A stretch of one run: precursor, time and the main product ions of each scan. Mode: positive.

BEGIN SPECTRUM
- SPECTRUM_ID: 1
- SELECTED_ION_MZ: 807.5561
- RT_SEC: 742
# m/z  I
117.092  22
173.118  15
447.293  21
491.322  23
505.336  22
549.359  20
563.376  24
593.388  15
607.406  21
621.422  20
651.428  21
665.445  33
679.459  25
709.472  30
723.486  31
737.501  18
767.512  22
781.525  19
804.055  19
805.290  17
805.795  18
807.556  100
END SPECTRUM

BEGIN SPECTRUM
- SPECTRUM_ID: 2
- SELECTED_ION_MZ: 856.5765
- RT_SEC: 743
# m/z  I
115.075  21
117.091  40
179.115  25
491.320  26
504.330  24
505.331  38
563.371  20
593.386  20
607.401  28
637.416  23
651.428  20
665.439  26
679.451  20
723.483  21
724.497  24
753.502  27
767.511  28
820.305  23
825.555  24
835.306  22
854.839  22
856.576  100
END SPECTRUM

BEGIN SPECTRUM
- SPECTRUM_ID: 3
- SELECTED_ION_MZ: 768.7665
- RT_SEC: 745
# m/z  I
115.075  43
175.133  59
389.250  44
447.292  51
489.325  41
491.320  50
505.333  69
518.343  38
549.359  52
563.376  71
607.401  66
621.419  71
622.423  38
665.443  100
666.447  39
679.464  84
709.473  51
723.486  81
737.503  71
766.532  49
766.781  43
768.767  89
END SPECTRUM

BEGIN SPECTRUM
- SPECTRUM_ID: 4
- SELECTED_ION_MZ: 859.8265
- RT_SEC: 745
# m/z  I
117.091  24
147.101  23
175.133  22
504.327  23
549.360  30
607.399  37
608.402  23
665.444  23
723.480  30
767.513  25
819.798  25
845.317  22
845.566  53
845.824  23
856.073  44
856.324  73
856.572  60
856.820  60
856.920  25
857.077  75
857.341  23
859.823  100
END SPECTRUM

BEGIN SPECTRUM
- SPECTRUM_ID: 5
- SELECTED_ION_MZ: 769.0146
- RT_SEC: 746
# m/z  I
117.090  64
233.173  44
389.249  48
447.291  41
460.299  47
491.317  85
505.333  57
511.332  45
549.360  83
550.361  39
563.375  76
607.400  69
608.405  37
621.417  80
665.444  83
679.455  76
709.465  75
723.481  85
724.487  60
737.497  73
766.776  42
769.016  100
END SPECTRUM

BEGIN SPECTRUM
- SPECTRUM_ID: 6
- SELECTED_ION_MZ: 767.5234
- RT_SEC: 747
# m/z  I
115.076  42
117.091  81
179.117  41
233.173  89
433.274  47
447.293  45
491.315  60
505.332  81
549.358  87
563.374  91
564.385  45
607.402  62
621.420  59
651.427  41
665.441  100
679.457  55
709.477  44
723.485  93
737.502  55
747.005  42
747.249  41
767.520  66
END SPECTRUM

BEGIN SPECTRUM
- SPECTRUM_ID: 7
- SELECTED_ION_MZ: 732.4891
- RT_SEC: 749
# m/z  I
175.132  57
233.173  39
273.185  42
389.252  70
447.291  50
489.318  47
491.318  52
505.332  79
549.361  64
563.375  77
564.376  55
607.403  45
621.416  76
665.446  74
666.443  36
679.459  73
723.487  46
730.283  77
730.494  73
730.680  55
730.891  56
732.495  100
END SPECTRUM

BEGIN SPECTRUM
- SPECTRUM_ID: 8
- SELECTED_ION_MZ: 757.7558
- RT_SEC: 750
# m/z  I
117.090  30
389.251  22
433.271  13
447.289  32
489.332  14
505.339  18
549.358  17
563.374  27
564.382  16
569.377  13
597.879  13
607.399  25
608.400  17
621.417  30
627.424  15
679.455  29
723.482  23
724.487  16
737.502  21
755.518  18
755.785  14
757.757  100
END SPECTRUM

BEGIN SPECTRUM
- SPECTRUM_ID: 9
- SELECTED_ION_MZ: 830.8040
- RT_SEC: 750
# m/z  I
117.090  33
161.117  35
219.160  31
389.252  33
491.316  48
505.334  44
549.358  54
563.374  43
591.386  37
593.390  37
607.401  83
621.412  40
651.426  60
665.441  64
679.454  34
723.481  52
767.511  46
781.527  40
782.525  42
825.553  43
828.816  31
830.807  100
END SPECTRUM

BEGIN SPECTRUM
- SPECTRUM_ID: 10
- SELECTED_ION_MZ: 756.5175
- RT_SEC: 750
# m/z  I
175.132  96
186.124  71
389.248  100
433.272  71
447.293  86
505.335  70
549.361  72
563.376  73
564.377  47
575.375  46
591.892  41
607.400  51
608.405  59
621.412  90
665.449  83
679.460  77
709.470  52
723.488  79
735.738  47
737.504  52
738.500  42
756.515  52
END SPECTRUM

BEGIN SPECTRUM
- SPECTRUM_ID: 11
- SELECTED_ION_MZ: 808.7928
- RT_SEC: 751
# m/z  I
117.091  6
446.283  6
505.333  7
549.360  7
563.375  8
607.406  8
619.400  5
621.417  8
651.430  6
665.443  7
679.460  7
723.489  6
767.504  7
781.531  7
794.535  6
803.548  5
805.292  8
805.539  10
806.314  9
806.565  6
806.814  6
808.795  100
END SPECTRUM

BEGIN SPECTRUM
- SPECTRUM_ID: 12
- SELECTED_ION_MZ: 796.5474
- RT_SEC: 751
# m/z  I
175.132  15
447.292  17
482.312  22
549.359  22
563.373  22
607.399  27
621.413  23
651.432  22
665.441  23
709.468  14
723.488  24
767.507  16
781.526  19
783.273  19
792.802  18
793.039  18
794.029  26
794.280  66
794.532  78
794.784  38
795.036  42
796.549  100
END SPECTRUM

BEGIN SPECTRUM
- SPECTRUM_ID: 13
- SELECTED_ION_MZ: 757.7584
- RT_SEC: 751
# m/z  I
115.076  21
233.173  19
295.202  16
424.267  15
489.319  18
491.322  16
505.337  20
535.346  16
549.357  16
563.373  43
593.388  17
607.401  21
621.418  33
665.443  29
679.456  29
709.468  20
724.486  17
737.504  19
738.505  17
753.020  17
755.775  17
757.759  100
END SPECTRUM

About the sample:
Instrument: maXis
Sample: run type: blank
Study: Cyanobacteria Plate 32 33 34
Tags: cyanobacterial extracts
